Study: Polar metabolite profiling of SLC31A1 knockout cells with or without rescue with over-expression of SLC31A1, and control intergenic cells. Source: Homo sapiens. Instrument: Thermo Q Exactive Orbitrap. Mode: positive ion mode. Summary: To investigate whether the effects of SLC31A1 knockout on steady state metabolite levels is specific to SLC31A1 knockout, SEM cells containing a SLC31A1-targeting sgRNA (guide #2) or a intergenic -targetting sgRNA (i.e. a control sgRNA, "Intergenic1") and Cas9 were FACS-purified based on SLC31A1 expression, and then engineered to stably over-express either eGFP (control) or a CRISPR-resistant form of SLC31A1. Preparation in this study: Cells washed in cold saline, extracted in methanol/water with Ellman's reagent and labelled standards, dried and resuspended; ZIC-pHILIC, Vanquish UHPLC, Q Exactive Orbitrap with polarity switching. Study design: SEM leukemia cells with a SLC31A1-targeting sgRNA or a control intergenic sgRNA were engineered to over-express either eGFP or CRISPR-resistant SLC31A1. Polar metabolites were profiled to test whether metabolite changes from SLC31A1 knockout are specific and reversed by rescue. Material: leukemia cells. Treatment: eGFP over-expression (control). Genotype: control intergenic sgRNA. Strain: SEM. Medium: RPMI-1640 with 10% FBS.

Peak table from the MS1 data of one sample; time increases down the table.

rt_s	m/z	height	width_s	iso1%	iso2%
434	171.160	5.5e5	14	-	-
434	143.093	5.3e5	22	-	-
434	212.150	5.3e5	19	-	-
434	215.114	5.3e5	17	-	-
434	249.135	5.2e5	25	-	-
434	213.135	5.2e5	21	-	-
434	201.134	5.2e5	14	-	-
434	303.156	5.2e5	24	-	-
434	86.084	5.1e5	32	-	-
434	260.114	4.7e5	22	-	-
434	202.118	4.7e5	27	-	-
434	240.109	4.6e5	19	-	-
434	221.151	4.6e5	11	-	-
434	220.156	4.5e5	19	-	-
434	233.103	4.5e5	24	-	-
434	233.140	4.5e5	21	-	-
434	194.129	4.4e5	17	-	-
434	223.130	4.4e5	16	-	-
434	316.042	3.9e5	14	-	-
434	86.071	3.8e5	11	-	-
434	132.113	3.8e5	16	-	-
434	219.088	3.7e5	13	-	-
437	121.069	4.1e5	10	-	-
437	244.094	3.9e5	16	-	-
439	127.098	1.1e6	37	-	-
439	195.076	6.9e5	33	-	-
439	166.117	4.7e5	22	-	-
439	137.090	4.5e5	25	-	-
439	96.056	4.4e5	18	-	-
441	137.034	1.5e6	16	-	-
441	298.141	3.9e5	27	-	-
442	440.943	1.8e6	29	-	-
442	157.108	1.0e6	24	-	-
442	116.063	8.6e5	10	-	-
442	142.086	7.2e5	22	-	-
442	188.103	6.8e5	24	-	-
442	143.118	5.8e5	25	-	-
442	424.128	5.5e5	14	-	-
442	98.079	4.7e5	25	-	-
442	291.156	3.9e5	16	-	-
444	102.066	3.1e6	21	-	-
444	75.076	2.6e6	13	-	-
444	207.124	2.1e6	22	-	-
444	205.108	2.1e6	22	-	-
444	241.155	2.0e6	24	-	-
444	101.107	1.6e6	21	-	-
444	157.097	1.5e6	19	-	-
444	116.064	1.5e6	11	-	-
444	234.135	1.3e6	22	-	-
444	116.038	1.2e6	14	-	-
444	199.119	1.0e6	22	-	-
444	238.130	8.7e5	22	-	-
444	235.130	8.2e5	22	-	-
444	128.953	7.7e5	16	-	-
444	212.114	7.6e5	22	-	-
444	173.103	7.4e5	21	-	-
444	208.108	6.6e5	10	-	-
444	264.145	6.4e5	22	-	-
444	248.151	6.1e5	24	-	-
444	156.149	6.0e5	22	-	-
444	131.118	5.6e5	24	-	-
444	99.066	5.6e5	24	-	-
444	270.146	4.7e5	19	-	-
444	203.129	4.7e5	22	-	-
444	260.151	4.4e5	21	-	-
444	82.065	4.4e5	33	-	-
444	164.101	4.3e5	22	-	-
444	285.146	4.2e5	22	-	-
444	276.145	4.1e5	21	-	-
444	275.161	4.0e5	22	-	-
444	274.130	4.0e5	22	-	-
445	158.092	3.1e6	24	-	-
445	116.075	3.1e6	21	-	-
445	116.104	1.5e6	17	-	-
445	199.083	3.9e5	19	-	-
447	121.081	2.2e6	19	-	-
447	121.087	4.2e5	17	-	-
448	116.077	8.6e5	13	-	-
448	160.034	4.3e5	11	-	-
450	195.038	4.3e5	18	-	-
450	142.123	3.9e5	188	-	-
452	247.092	7.7e5	21	-	-
455	309.065	2.3e6	8	-	-
455	205.108	1.2e6	8	-	-
455	836.916	1.2e6	8	-	-
455	209.103	1.1e6	8	-	-
455	184.060	1.1e6	24	-	-
455	211.119	1.0e6	8	-	-
455	196.072	9.7e5	21	-	-
455	236.114	7.9e5	8	-	-
455	189.123	6.1e5	14	-	-
455	122.086	5.5e5	10	-	-
455	270.054	4.7e5	29	-	-
455	160.108	4.3e5	6	-	-
455	221.140	3.7e5	10	-	-
456	95.024	2.6e6	13	-	-
456	152.118	1.8e6	8	-	-
456	144.113	1.6e6	6	-	-
456	154.134	1.1e6	8	-	-
456	130.134	9.4e5	8	-	-
456	171.124	9.3e5	10	-	-
456	119.081	9.1e5	11	-	-
456	295.049	8.3e5	14	-	-
456	173.140	7.9e5	6	-	-
456	88.095	7.4e5	6	-	-
456	381.137	7.2e5	30	-	-
456	224.114	6.2e5	8	-	-
456	203.103	5.9e5	8	-	-
456	96.081	5.6e5	10	-	-
456	209.140	5.3e5	6	-	-
456	256.093	5.0e5	22	-	-
456	171.160	4.6e5	11	-	-
456	137.107	4.4e5	13	-	-
456	198.135	4.0e5	10	-	-
456	166.134	3.8e5	10	-	-
458	123.044	2.6e6	16	-	-
458	191.105	1.1e6	10	-	-
458	118.065	6.1e5	18	-	-
460	119.049	1.5e6	16	-	-
461	130.067	1.6e6	14	-	-
461	147.044	1.5e6	16	-	-
461	202.071	8.7e5	26	-	-
461	229.155	6.4e5	19	-	-
461	254.971	4.1e5	19	-	-
463	128.071	2.2e6	16	-	-
463	127.076	1.1e6	14	-	-
464	150.998	6.5e5	18	-	-
464	189.095	4.3e5	13	-	-
466	170.129	1.9e6	29	-	-
466	190.084	5.5e5	14	-	-
468	97.063	4.4e5	10	-	-
468	176.106	3.8e5	13	-	-
469	201.051	4.4e5	16	-	-
474	130.050	9.7e5	29	-	-
474	230.027	5.5e5	29	-	-
476	86.079	9.7e5	19	-	-
476	144.102	7.3e5	19	-	-
476	237.109	4.0e5	46	-	-
480	236.014	2.0e6	29	-	-
480	169.145	1.2e6	19	-	-
480	277.089	8.0e5	18	-	-
480	89.035	7.4e5	14	-	-
482	156.102	6.2e5	19	-	-
482	213.123	5.4e5	38	-	-
485	810.134	6.4e5	19	-	-
487	201.087	2.6e6	14	8	-
487	183.076	6.1e5	24	-	-
488	385.129	1.2e6	19	-	-
488	205.082	9.1e5	27	-	-
488	164.067	4.7e5	75	-	-
490	229.082	5.4e5	56	-	-
493	212.102	7.9e5	19	-	-
493	91.050	4.0e5	29	-	-
495	249.108	3.1e6	11	11	-
495	198.089	1.5e6	14	-	-
495	244.129	8.1e5	16	-	-
495	161.056	4.7e5	10	-	-
496	173.092	1.7e6	19	-	-
496	149.027	1.2e6	14	-	-
496	306.130	4.6e5	18	-	-
498	188.035	5.0e5	11	-	-
500	193.108	2.8e6	6	-	-
500	153.077	1.5e6	8	-	-
500	205.108	1.4e6	8	-	-
500	184.108	1.4e6	8	-	-
500	232.119	1.3e6	6	-	-
500	182.092	1.3e6	8	-	-
500	218.104	1.1e6	8	-	-
500	178.097	1.1e6	8	-	-
500	167.081	1.0e6	11	-	-
500	224.114	8.8e5	8	-	-
500	172.108	8.4e5	8	-	-
500	187.098	8.3e5	8	-	-
500	209.003	7.1e5	26	-	-
500	246.135	6.9e5	8	-	-
500	196.108	6.7e5	8	-	-
500	230.140	3.9e5	19	-	-
501	141.066	3.1e6	21	7	-
501	139.123	3.1e6	8	-	-
501	123.066	3.0e6	8	-	-
501	194.104	2.5e6	8	-	-
501	181.108	2.4e6	8	-	-
501	309.065	2.3e6	8	15	-
501	168.113	2.3e6	6	-	-
501	175.098	2.1e6	8	-	-
501	208.119	2.1e6	6	-	-
501	197.103	1.9e6	8	-	-
501	123.055	1.9e6	24	-	-
501	295.050	1.8e6	6	-	-
501	220.119	1.7e6	8	-	-
501	209.103	1.7e6	8	-	-
501	191.093	1.6e6	8	-	-
501	207.124	1.5e6	8	-	-
501	202.109	1.5e6	8	-	-
501	164.082	1.5e6	8	-	-
501	195.088	1.5e6	8	-	-
501	247.129	1.2e6	10	-	-
501	183.088	1.2e6	8	-	-
501	223.119	1.2e6	8	-	-
501	195.124	1.2e6	8	-	-
501	217.119	1.2e6	6	-	-
501	211.119	1.2e6	8	-	-
501	173.082	1.1e6	8	-	-
501	233.114	1.1e6	8	-	-
501	124.050	1.1e6	8	-	-
501	236.114	1.0e6	10	-	-
501	234.135	1.0e6	5	-	-
501	123.040	1.0e6	74	-	-
501	180.113	9.8e5	6	-	-
501	222.135	9.5e5	8	-	-
501	157.097	8.5e5	8	-	-
501	235.130	8.3e5	11	-	-
501	154.043	8.3e5	14	-	-
501	113.082	7.8e5	8	-	-
501	236.150	7.2e5	16	-	-
501	244.119	7.1e5	11	-	-
501	219.124	7.0e5	10	-	-
501	203.093	6.9e5	11	-	-
501	199.119	6.8e5	8	-	-
501	230.103	6.5e5	14	-	-
501	182.129	6.5e5	6	-	-
501	153.102	6.2e5	6	-	-
501	252.145	5.7e5	8	-	-
501	214.109	5.3e5	11	-	-
501	273.146	4.9e5	16	-	-
501	241.119	4.6e5	10	-	-
501	265.141	4.5e5	13	-	-
501	249.146	4.3e5	10	-	-
501	272.125	4.3e5	30	-	-
501	251.114	4.3e5	10	-	-
501	260.114	4.2e5	10	-	-
501	264.145	4.1e5	16	-	-
501	189.077	4.1e5	13	-	-
501	253.129	3.9e5	11	-	-
501	221.140	3.7e5	13	-	-
503	242.077	1.2e6	24	-	-
503	211.071	7.1e5	19	-	-
503	186.076	6.2e5	14	-	-
504	204.087	2.9e6	13	-	-
504	307.040	1.3e6	10	-	-
504	121.040	9.5e5	13	-	-
504	247.030	5.8e5	11	-	-
504	204.063	3.9e5	18	-	-
506	155.045	2.9e6	18	7	-
506	344.091	1.1e6	13	-	-
506	109.040	4.8e5	16	-	-
506	149.034	4.6e5	16	-	-
506	291.022	4.5e5	10	-	-
506	203.076	4.1e5	14	-	-
506	151.050	4.1e5	40	-	-
508	180.087	3.1e6	14	-	-
508	269.040	2.7e6	11	-	-
508	139.050	1.2e6	29	-	-
508	169.061	8.3e5	26	-	-
508	173.021	6.3e5	11	-	-
508	98.984	5.0e5	10	-	-
508	177.088	4.7e5	24	-	-
508	216.050	3.9e5	10	-	-
509	292.115	6.2e5	10	-	-
509	214.071	4.4e5	16	-	-
511	211.019	8.7e5	11	-	-
512	217.082	3.3e6	13	-	-
512	178.071	2.9e6	14	-	-
512	244.082	2.9e6	11	-	-
512	303.049	2.3e6	6	-	-
512	298.094	2.2e6	10	-	-
512	319.005	1.9e6	10	-	-
512	160.060	1.5e6	13	-	-
512	190.071	1.2e6	24	-	-
512	142.050	1.2e6	22	-	-
512	405.108	1.1e6	19	-	-
512	326.125	1.1e6	10	-	-
512	347.089	9.2e5	11	-	-
512	181.008	8.0e5	13	-	-
512	333.060	7.3e5	6	-	-
512	319.023	7.3e5	6	-	-
512	325.031	6.5e5	14	-	-
512	407.023	6.0e5	6	-	-
512	288.084	5.5e5	21	-	-
512	328.105	4.8e5	10	-	-
512	297.097	4.7e5	8	-	-
512	275.087	4.7e5	21	-	-
514	247.140	2.0e6	14	-	-
514	226.082	1.1e6	13	-	-
514	760.586	9.1e5	13	45	-
514	207.098	8.9e5	18	-	-
514	354.039	6.6e5	13	-	-
514	786.601	5.8e5	18	-	-
514	788.616	5.6e5	24	-	-
514	152.047	4.8e5	48	-	-
514	199.071	4.6e5	29	-	-
514	213.087	4.5e5	21	-	-
514	263.000	3.7e5	13	-	-
516	168.113	3.3e6	6	-	-
516	153.113	3.2e6	10	-	-
516	142.097	3.1e6	10	-	-
516	166.097	3.1e6	10	-	-
516	150.102	3.0e6	8	-	-
516	209.103	2.9e6	8	-	-
516	208.119	2.9e6	8	-	-
516	178.109	2.9e6	10	-	-
516	116.082	2.9e6	6	-	-
516	295.050	2.8e6	6	-	-
516	165.077	2.7e6	10	-	-
516	213.098	2.7e6	30	-	-
516	191.093	2.6e6	6	-	-
516	177.113	2.5e6	6	-	-
516	161.092	2.4e6	6	-	-
516	99.092	2.4e6	6	-	-
516	142.061	2.4e6	13	-	-
516	206.103	2.4e6	10	-	-
516	164.093	2.4e6	6	-	-
516	207.124	2.4e6	6	-	-
516	168.077	2.4e6	34	-	-
516	159.076	2.3e6	10	-	-
516	184.108	2.3e6	10	-	-
516	220.119	2.3e6	8	-	-
516	175.098	2.2e6	10	-	-
516	153.077	2.2e6	10	-	-
516	182.092	2.2e6	10	14	-
516	232.119	2.2e6	6	-	-
516	202.109	2.2e6	6	-	-
516	205.108	2.1e6	6	-	-
516	176.093	2.1e6	10	-	-
516	136.062	2.1e6	51	-	-
516	164.082	2.1e6	8	-	-
516	144.113	2.1e6	6	-	-
516	205.082	2.0e6	13	-	-
516	145.097	2.0e6	10	-	-
516	183.124	2.0e6	10	-	-
516	148.087	2.0e6	8	-	-
516	195.088	2.0e6	10	-	-
516	326.089	2.0e6	8	-	-
516	173.092	2.0e6	10	-	-
516	113.082	1.9e6	8	-	-
516	183.088	1.9e6	10	-	-
516	255.043	1.9e6	10	-	-
516	124.050	1.9e6	10	-	-
516	95.060	1.9e6	10	-	-
516	185.103	1.8e6	11	-	-
516	89.071	1.8e6	10	-	-
516	75.055	1.8e6	11	-	-
516	155.081	1.7e6	10	-	-
516	218.104	1.7e6	10	-	-
516	129.102	1.7e6	10	-	-
516	236.114	1.6e6	10	-	-
516	211.119	1.6e6	13	-	-
516	146.092	1.6e6	13	-	-
516	192.124	1.6e6	10	-	-
516	144.077	1.6e6	11	-	-
516	127.098	1.6e6	8	-	-
516	203.102	1.6e6	22	-	-
516	223.119	1.6e6	11	-	-
516	195.124	1.5e6	10	-	-
516	178.097	1.5e6	6	-	-
516	233.114	1.5e6	8	-	-
516	89.107	1.5e6	10	-	-
516	171.076	1.5e6	11	-	-
516	198.087	1.5e6	11	-	-
516	205.118	1.5e6	10	-	-
516	204.124	1.5e6	8	-	-
516	156.113	1.5e6	10	-	-
516	235.092	1.5e6	14	-	-
516	171.088	1.4e6	11	-	-
516	127.050	1.4e6	16	-	-
516	196.108	1.4e6	10	-	-
516	189.113	1.4e6	8	-	-
516	172.108	1.4e6	6	-	-
516	359.039	1.4e6	8	-	-
516	222.135	1.4e6	5	-	-
516	122.081	1.4e6	11	-	-
516	250.130	1.4e6	8	-	-
516	161.082	1.4e6	10	-	-
516	217.119	1.3e6	8	-	-
516	247.130	1.3e6	6	-	-
516	114.102	1.3e6	10	-	-
516	354.084	1.3e6	10	-	-
516	200.103	1.3e6	10	-	-
516	234.135	1.3e6	8	-	-
516	259.130	1.3e6	8	-	-
516	188.093	1.3e6	6	-	-
516	107.024	1.3e6	11	-	-
516	186.087	1.3e6	11	-	-
516	122.084	1.3e6	13	-	-
516	245.114	1.3e6	10	-	-
516	99.066	1.3e6	13	-	-
516	354.123	1.3e6	8	-	-
516	224.114	1.3e6	16	-	-
516	246.135	1.3e6	8	-	-
516	331.044	1.2e6	10	-	-
516	180.113	1.2e6	10	-	-
516	238.130	1.2e6	13	-	-
516	196.119	1.2e6	11	-	-
516	174.087	1.2e6	14	-	-
516	182.103	1.2e6	13	-	-
516	134.071	1.2e6	10	-	-
516	162.112	1.2e6	5	-	-
516	235.130	1.2e6	10	-	-
516	100.050	1.2e6	10	-	-
516	216.124	1.2e6	8	-	-
